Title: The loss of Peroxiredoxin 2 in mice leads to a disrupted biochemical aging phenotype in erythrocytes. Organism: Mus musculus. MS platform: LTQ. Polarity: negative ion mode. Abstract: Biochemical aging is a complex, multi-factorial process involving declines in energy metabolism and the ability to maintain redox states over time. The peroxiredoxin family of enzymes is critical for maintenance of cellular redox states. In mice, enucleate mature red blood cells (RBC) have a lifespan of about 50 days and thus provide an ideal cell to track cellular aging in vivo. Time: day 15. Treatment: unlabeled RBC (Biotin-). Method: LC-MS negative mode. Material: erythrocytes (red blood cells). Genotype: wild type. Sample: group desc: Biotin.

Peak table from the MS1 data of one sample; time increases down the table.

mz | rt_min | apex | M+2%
668.6 | 5.87 | 8.4e3 | -
721.5 | 5.87 | 5.7e3 | -
296.4 | 5.87 | 5.4e3 | -
627.1 | 5.87 | 5.1e3 | -
745.7 | 5.87 | 4.1e3 | -
682.4 | 5.87 | 3.8e3 | -
268.3 | 5.87 | 3.2e3 | -
266.3 | 5.87 | 2.8e3 | -
401.3 | 5.88 | 7.2e3 | -
736.2 | 5.88 | 4.3e3 | -
476.4 | 5.88 | 4.1e3 | -
670.4 | 5.88 | 3.6e3 | -
307.4 | 5.88 | 3.4e3 | -
639.7 | 5.88 | 2.9e3 | -
398.8 | 5.88 | 1.3e4 | -
407.7 | 5.88 | 8.1e3 | -
844.6 | 5.88 | 7.6e3 | -
374.3 | 5.88 | 7.5e3 | -
881.4 | 5.88 | 7.5e3 | -
691.7 | 5.88 | 5.8e3 | -
302.5 | 5.88 | 5.1e3 | -
695.7 | 5.88 | 4.7e3 | -
363.3 | 5.88 | 4.1e3 | -
292.4 | 5.88 | 3.4e3 | -
238.2 | 5.88 | 3.3e3 | -
492.5 | 5.88 | 2.5e3 | -
702.5 | 5.88 | 2.1e3 | -
889.1 | 5.89 | 9.5e3 | -
373.3 | 5.89 | 9.3e3 | -
352.5 | 5.89 | 7.7e3 | -
155.1 | 5.89 | 7.6e3 | -
667.1 | 5.89 | 6.8e3 | -
458.5 | 5.89 | 4.8e3 | -
280.4 | 5.89 | 4.7e3 | -
193.2 | 5.89 | 4.6e3 | -
386.8 | 5.89 | 4.0e3 | -
240.2 | 5.89 | 3.8e3 | -
372.7 | 5.90 | 1.0e4 | -
251.3 | 5.90 | 9.0e3 | -
421.3 | 5.90 | 6.7e3 | -
481.3 | 5.90 | 6.5e3 | -
651.5 | 5.90 | 5.2e3 | -
336.5 | 5.90 | 5.1e3 | -
523.4 | 5.90 | 4.3e3 | -
525.8 | 5.90 | 3.7e3 | -
520.4 | 5.90 | 3.6e3 | -
482.3 | 5.90 | 3.5e3 | -
558.2 | 5.90 | 2.5e3 | -
369.1 | 5.91 | 3.2e3 | -
218.1 | 5.91 | 3.1e3 | -
310.6 | 5.91 | 6.4e3 | -
839.5 | 5.91 | 6.3e3 | -
497.4 | 5.91 | 6.3e3 | -
869.2 | 5.91 | 4.6e3 | -
378.2 | 5.91 | 3.8e3 | -
274.2 | 5.91 | 3.6e3 | -
472.6 | 5.91 | 3.3e3 | -
627.4 | 5.91 | 2.4e3 | -
724.7 | 5.91 | 2.3e3 | -
250.2 | 5.92 | 1.2e4 | -
373.6 | 5.92 | 7.7e3 | -
430.2 | 5.92 | 4.2e3 | -
493.0 | 5.92 | 4.2e3 | -
562.6 | 5.92 | 4.1e3 | -
751.5 | 5.92 | 3.5e3 | -
358.2 | 5.92 | 3.5e3 | -
901.6 | 5.92 | 2.8e3 | -
885.8 | 5.93 | 8.9e3 | -
178.2 | 5.93 | 8.0e3 | -
270.4 | 5.93 | 7.6e3 | -
396.5 | 5.93 | 7.3e3 | -
328.5 | 5.93 | 6.3e3 | -
477.0 | 5.93 | 4.6e3 | -
371.0 | 5.93 | 4.1e3 | -
443.7 | 5.93 | 4.1e3 | -
387.4 | 5.93 | 4.0e3 | -
455.3 | 5.93 | 3.9e3 | -
260.2 | 5.93 | 3.2e3 | -
864.7 | 5.93 | 2.6e3 | -
706.9 | 5.93 | 2.6e3 | -
462.3 | 5.93 | 1.1e4 | -
646.7 | 5.93 | 1.1e4 | -
167.1 | 5.93 | 1.1e4 | -
397.5 | 5.93 | 1.1e4 | -
648.0 | 5.93 | 1.0e4 | -
779.6 | 5.93 | 7.2e3 | -
413.5 | 5.93 | 5.1e3 | -
247.2 | 5.93 | 3.7e3 | -
710.7 | 5.93 | 3.3e3 | -
667.7 | 5.94 | 8.9e3 | -
780.2 | 5.94 | 8.3e3 | -
708.7 | 5.94 | 4.7e3 | -
493.4 | 5.94 | 4.4e3 | -
265.1 | 5.94 | 3.8e3 | -
611.9 | 5.94 | 3.5e3 | -
520.7 | 5.94 | 3.5e3 | -
816.4 | 5.94 | 3.0e3 | -
558.0 | 5.94 | 2.5e3 | -
665.8 | 5.95 | 1.0e4 | -
883.2 | 5.95 | 1.0e4 | -
